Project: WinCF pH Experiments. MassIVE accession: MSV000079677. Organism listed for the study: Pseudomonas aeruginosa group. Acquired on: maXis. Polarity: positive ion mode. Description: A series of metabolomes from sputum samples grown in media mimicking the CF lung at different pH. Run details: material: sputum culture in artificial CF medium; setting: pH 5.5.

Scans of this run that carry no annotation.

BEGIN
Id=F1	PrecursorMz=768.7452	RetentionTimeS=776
101.096:26;119.113:30;120.996:12
164.052:16;184.117:29;235.155:18
267.151:15;269.293:19;278.211:47
279.154:40;297.173:16;322.209:33
323.209:15;330.366:14;334.289:16
341.390:33;353.245:20;396.304:12
424.375:13;508.670:33;509.668:18
510.682:16;522.739:17;627.691:100
628.693:27;629.697:18;764.789:14
768.748:14
END

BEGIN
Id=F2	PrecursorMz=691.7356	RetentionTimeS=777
81.920:7;101.013:7;107.117:5
111.153:7;125.134:8;195.126:6
241.154:10;242.156:8;282.345:7
309.378:15;310.371:8;341.408:7
508.703:8;509.707:9;533.750:6
543.676:6;575.809:6;577.558:14
578.558:9;579.575:34;601.517:6
616.728:5;635.645:5;689.002:6
689.721:57;689.811:8;689.896:10
691.737:100
END

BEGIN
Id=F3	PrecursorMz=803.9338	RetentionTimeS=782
104.139:4;110.017:4;124.128:4
141.095:4;183.888:4;184.135:100
185.136:11;262.195:4;263.136:4
297.269:5;319.336:4;466.692:4
474.470:4;508.720:5;509.743:7
522.776:10;522.858:4;523.780:5
536.761:4;560.684:4;602.792:8
603.801:10;603.877:4;604.790:6
620.799:6;621.795:5;660.826:5
689.883:5
END

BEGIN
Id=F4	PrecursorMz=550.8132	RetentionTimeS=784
98.102:4;101.102:3;102.128:3
117.114:5;165.149:3;193.149:4
195.083:3;195.163:3;200.186:3
227.280:4;229.088:3;247.217:3
259.216:3;313.352:3;365.871:3
433.310:3;447.920:4;453.513:3
464.679:4;504.112:3;504.867:3
508.715:100;509.717:21;510.725:12
510.830:3;511.491:4;534.730:3
550.811:35
END

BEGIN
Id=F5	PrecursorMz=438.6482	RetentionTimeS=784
83.111:90;97.092:68;101.103:66
115.112:73;123.160:100;137.178:91
152.201:66;161.076:55;168.051:73
177.187:69;182.152:61;190.200:78
197.938:86;212.125:51;230.223:73
234.197:73;235.279:60;242.227:51
253.239:70;273.271:75;376.360:68
378.453:82;391.368:60;393.467:64
395.394:75;395.477:81;403.468:69
426.219:58
END

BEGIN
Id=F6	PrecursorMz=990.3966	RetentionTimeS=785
99.091:4;124.135:5;132.147:4
137.147:4;167.137:4;178.184:4
222.173:4;246.301:4;255.322:4
263.903:4;319.369:4;467.699:4
468.680:4;480.676:7;480.705:4
482.689:100;482.770:5;482.800:4
483.693:31;484.698:7;485.706:5
487.519:5;492.441:3;691.742:4
822.930:5;868.022:4;986.970:4
987.973:4
END

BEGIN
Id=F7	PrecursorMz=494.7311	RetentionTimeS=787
61.934:2;101.105:3;123.154:3
135.157:2;173.188:3;190.223:2
193.160:3;209.180:2;210.173:2
235.243:2;239.067:3;242.838:2
265.321:3;285.245:3;389.370:3
464.665:2;478.980:2;479.699:3
489.537:4;490.849:3;491.497:2
491.951:4;492.471:3;492.714:2
494.732:100
END

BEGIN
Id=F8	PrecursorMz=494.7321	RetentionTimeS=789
95.118:3;101.104:3;118.123:3
124.131:4;155.063:3;160.172:4
165.167:4;177.146:4;184.954:3
241.209:4;255.164:3;273.887:4
283.030:4;294.315:5;301.238:3
394.041:4;398.946:3;420.408:3
421.787:3;438.361:3;440.988:3
443.965:5;459.959:3;460.961:3
486.972:3;492.473:3;492.712:7
494.733:100
END

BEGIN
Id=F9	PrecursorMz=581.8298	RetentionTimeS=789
89.089:15;93.099:15;96.108:21
125.063:15;158.145:18;175.093:20
231.807:18;257.239:18;291.281:13
383.360:13;421.396:18;425.405:16
431.458:17;478.220:15;492.712:18
494.840:23;504.678:18;506.915:19
508.710:18;520.680:26;536.757:100
537.769:76;538.766:32;539.791:17
542.362:18;562.737:14;578.847:14
579.562:14
END

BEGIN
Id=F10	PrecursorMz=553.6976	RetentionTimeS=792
118.103:43;119.108:39;124.110:32
139.050:29;144.096:49;156.138:37
158.990:33;165.951:44;173.128:34
201.113:41;207.802:35;213.155:33
216.962:34;256.311:38;272.192:32
295.195:34;298.359:33;313.388:49
398.197:41;411.444:32;432.353:42
499.323:32;508.703:39;510.054:32
550.716:100;551.426:32;551.724:58
551.795:34
END

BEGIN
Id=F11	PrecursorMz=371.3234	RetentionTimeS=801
112.021:12;117.960:13;124.084:100
125.091:15;196.875:13;206.139:23
229.154:15;232.798:12;247.177:13
254.140:17;254.941:15;258.115:12
268.261:31;270.132:14;271.162:28
272.145:21;284.005:12;296.052:15
296.850:13;308.315:15;312.184:14
313.204:17;314.158:13;318.893:15
324.324:26;335.191:12;350.040:12
369.112:15
END
